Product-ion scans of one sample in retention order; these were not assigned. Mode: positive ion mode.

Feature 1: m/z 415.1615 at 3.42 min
33-100%: m/z 245.069 263.079
8-33%: m/z 227.056
0-8%: m/z 209.055 246.066 264.094 268.090

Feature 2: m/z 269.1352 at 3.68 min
33-100%: m/z 223.086 251.078
8-33%: m/z 195.091 224.090 241.099 252.085
0-8%: m/z 168.086 180.071 196.071 254.243 267.074

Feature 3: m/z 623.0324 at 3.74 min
33-100%: m/z 477.989 540.006 623.032
8-33%: m/z 331.954 351.962 393.971 413.977 415.971 455.988 475.994 541.010 558.016
0-8%: m/z 204.970 269.934 287.947 289.941 291.938 311.948 353.957 373.962 391.975 395.969 416.958 457.984 478.986

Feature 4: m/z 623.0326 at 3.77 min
33-100%: m/z 477.990 540.006 623.032
8-33%: m/z 331.951 351.962 393.970 413.978 415.970 455.985 475.994 541.010 558.018
0-8%: m/z 125.992 269.936 287.948 289.941 291.938 311.948 329.954 333.946 352.942 353.956 373.968 391.977 395.965 457.982 478.986 559.023

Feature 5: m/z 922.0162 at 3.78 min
33-100%: m/z 922.015
0-8%: m/z 147.983 291.214 317.144 368.939 419.162 439.036 644.024 714.103

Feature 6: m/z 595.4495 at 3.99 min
33-100%: m/z 163.122 595.448
0-8%: m/z 95.086 101.057 148.128 199.085 200.142 221.082 253.142 253.201 281.224 284.049 343.229 377.264 399.219 495.150 501.265 555.231 572.235

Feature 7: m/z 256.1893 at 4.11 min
33-100%: m/z 156.100
8-33%: m/z 110.097 111.030 111.086 123.060 138.080 140.067 161.097 193.111 193.157 210.182 215.039 223.168 238.039

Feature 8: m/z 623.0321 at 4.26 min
33-100%: m/z 477.988 540.007 558.018 623.032
8-33%: m/z 331.954 351.961 393.969 413.975 415.970 455.987 475.994 541.008
0-8%: m/z 125.993 269.935 287.947 289.943 290.929 291.939 333.949 353.957 373.967 395.964 457.983 478.986 559.017

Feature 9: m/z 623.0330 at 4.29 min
33-100%: m/z 477.989 540.004 558.017 623.031
8-33%: m/z 289.943 331.955 393.970 413.976 415.971 455.986 475.991 541.008
0-8%: m/z 125.993 269.941 287.949 290.926 291.938 329.956 333.947 351.959 352.943 353.954 373.965 395.965 457.981 478.983

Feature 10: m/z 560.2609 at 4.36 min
33-100%: m/z 560.264
0-8%: m/z 96.089 99.046 105.002 107.087 142.945 149.124 166.016 175.146 190.144 199.157 242.008 253.185 266.171 317.169 337.236 361.276 524.243 540.234 542.365 558.315

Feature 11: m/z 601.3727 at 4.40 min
33-100%: m/z 481.332 482.330
8-33%: m/z 139.074 355.266 481.221 483.337 541.336
0-8%: m/z 127.073 147.118 185.104 191.105 236.934 245.167 261.174 325.164 339.241 355.242 463.313 481.182 505.284 541.261 542.321 542.366 544.462 601.380

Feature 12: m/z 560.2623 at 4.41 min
33-100%: m/z 560.258
8-33%: m/z 213.167 292.188
0-8%: m/z 142.938 143.083 199.129 229.167 281.218 282.193 293.198 317.078 321.109 407.181 441.286 472.198 477.324 524.219

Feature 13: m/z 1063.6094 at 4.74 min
33-100%: m/z 417.334
8-33%: m/z 399.325 415.319 418.338 497.292
0-8%: m/z 397.309 400.327 435.345 495.275 498.296

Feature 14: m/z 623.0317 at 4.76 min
33-100%: m/z 477.989 540.006 623.032
8-33%: m/z 331.955 351.960 393.971 413.976 415.972 455.988 475.994 541.007 558.016
0-8%: m/z 125.992 269.936 287.948 289.944 290.928 353.956 457.983 478.986

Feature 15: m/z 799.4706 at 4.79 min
33-100%: m/z 399.324 417.334 497.291
8-33%: m/z 381.314 400.328 418.338 479.283 498.294
0-8%: m/z 419.341 499.291

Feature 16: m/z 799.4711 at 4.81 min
33-100%: m/z 417.334 497.292
8-33%: m/z 399.323 400.327 418.338 479.284 498.296 499.293
0-8%: m/z 381.312 419.340 435.343

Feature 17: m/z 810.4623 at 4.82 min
33-100%: m/z 417.334 475.338 497.290
8-33%: m/z 399.322 418.336 457.328 476.343 479.285 498.296 555.293 556.299
0-8%: m/z 381.314 400.327 435.350 439.314 470.384 477.346 499.290

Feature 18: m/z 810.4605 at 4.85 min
33-100%: m/z 417.335 475.339 476.339 497.293
8-33%: m/z 399.322 400.328 418.331 457.323 470.381 498.270 498.299 499.291 555.296
0-8%: m/z 381.312 435.347 439.318 477.347 479.281 504.318 537.288 556.290

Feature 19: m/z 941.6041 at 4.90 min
33-100%: m/z 355.261 373.273 399.326 417.334 497.291
8-33%: m/z 356.263 374.273 381.310 391.286 400.331 418.339 479.278 498.294
0-8%: m/z 337.257 435.343 480.286 499.287

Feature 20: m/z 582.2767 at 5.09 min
33-100%: m/z 559.260
8-33%: m/z 541.257 560.262 561.264 577.275
0-8%: m/z 505.233 523.257 578.281

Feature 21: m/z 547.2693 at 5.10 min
33-100%: m/z 142.939
8-33%: m/z 413.332 547.268
0-8%: m/z 414.332 427.314 431.348

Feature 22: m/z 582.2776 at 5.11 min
33-100%: m/z 559.259 560.264
8-33%: m/z 541.253 561.266 577.273
0-8%: m/z 427.308 505.219 523.238 541.210 560.182 578.276 579.272 582.272

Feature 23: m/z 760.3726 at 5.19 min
33-100%: m/z 209.117
8-33%: m/z 135.081 184.074 210.123 290.139 458.215
0-8%: m/z 107.048 173.095 307.187 458.150 758.366

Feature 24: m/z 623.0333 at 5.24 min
33-100%: m/z 477.988 540.006 558.017 623.031
8-33%: m/z 289.943 331.956 351.958 393.968 413.976 415.971 455.986 475.993 541.010
0-8%: m/z 125.994 269.935 287.949 290.927 333.949 353.958 395.956 457.987 478.977 621.422

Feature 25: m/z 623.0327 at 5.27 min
33-100%: m/z 477.987 540.007 558.017 623.033
8-33%: m/z 289.942 331.951 351.960 353.954 393.969 413.977 415.973 455.988 475.993 541.008 621.420
0-8%: m/z 269.938 287.948 290.929 291.937 329.960 333.947 349.959 373.962 391.979 457.981 478.987 559.022

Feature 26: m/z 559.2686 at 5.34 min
33-100%: m/z 142.939 559.267
8-33%: m/z 160.946 476.346
0-8%: m/z 144.940 173.114 189.157 279.231 285.125 289.134 299.216 349.057 475.343 477.320

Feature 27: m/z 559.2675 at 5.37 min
33-100%: m/z 142.939
8-33%: m/z 109.104 140.065 476.307 476.344
0-8%: m/z 183.962 203.017 227.173 244.206 251.109 337.274 483.265

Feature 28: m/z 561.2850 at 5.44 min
33-100%: m/z 142.940 561.279
0-8%: m/z 144.933 148.004 160.957 441.336 559.272

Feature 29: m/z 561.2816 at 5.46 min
33-100%: m/z 142.939 561.279
8-33%: m/z 160.950
0-8%: m/z 107.082 145.105 183.965 321.193 369.114 402.000 441.280 559.237 559.270

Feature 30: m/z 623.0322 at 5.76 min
33-100%: m/z 477.988 540.005 558.018 623.032
8-33%: m/z 331.953 351.960 393.971 413.976 415.970 455.986 475.991 541.007
0-8%: m/z 125.993 204.974 245.937 247.932 269.936 287.946 289.945 290.930 291.941 311.949 329.955 333.947 349.964 353.959 373.962 391.978 395.960 411.981 414.958 416.958 457.987 478.985 559.009

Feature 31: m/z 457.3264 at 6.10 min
33-100%: m/z 457.324
8-33%: m/z 121.066 232.092 435.226
0-8%: m/z 120.056 127.042 185.077 202.009 213.114 214.115 253.200 257.113 257.143 287.126 301.144 326.321 332.186 357.187 375.208 404.222 441.345

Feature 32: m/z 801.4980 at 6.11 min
33-100%: m/z 801.498
0-8%: m/z 184.073

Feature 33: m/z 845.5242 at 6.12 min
33-100%: m/z 845.523
0-8%: m/z 133.088 184.071 713.447

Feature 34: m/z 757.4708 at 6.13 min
33-100%: m/z 757.472
0-8%: m/z 184.076

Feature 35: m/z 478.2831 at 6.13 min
33-100%: m/z 478.277
8-33%: m/z 133.072 150.146 177.112 184.075 233.187 234.194 241.188 255.123 277.154 287.143 321.232 331.158 422.682 440.359 449.333 459.303 459.333 476.344

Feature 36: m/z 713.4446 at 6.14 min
33-100%: m/z 713.445
0-8%: m/z 713.119

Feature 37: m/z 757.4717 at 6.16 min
33-100%: m/z 757.470
8-33%: m/z 184.076
0-8%: m/z 149.141 185.076 253.138 319.225 371.164 391.206 443.238 456.301 505.367 667.229

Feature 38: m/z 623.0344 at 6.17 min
33-100%: m/z 477.990 540.006 558.018 623.034
8-33%: m/z 331.952 351.958 393.970 413.976 415.973 455.987 475.992 541.006
0-8%: m/z 125.992 269.939 274.935 287.943 289.945 290.929 309.951 311.952 329.955 333.955 349.964 353.953 373.959 395.965 457.982 478.981 539.881 559.022

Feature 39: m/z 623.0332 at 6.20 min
33-100%: m/z 477.988 540.006 623.031
8-33%: m/z 331.953 351.961 393.971 413.980 415.971 455.986 475.994 541.009 558.015
0-8%: m/z 125.992 245.938 269.940 287.949 289.941 329.963 333.952 349.965 353.953 373.964 457.985 477.912

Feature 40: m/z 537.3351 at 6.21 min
33-100%: m/z 537.341
0-8%: m/z 140.068 184.071 186.091 199.083 202.038 213.003 247.088 293.155 315.173

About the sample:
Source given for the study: animalia
Mass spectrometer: maXis
Preparation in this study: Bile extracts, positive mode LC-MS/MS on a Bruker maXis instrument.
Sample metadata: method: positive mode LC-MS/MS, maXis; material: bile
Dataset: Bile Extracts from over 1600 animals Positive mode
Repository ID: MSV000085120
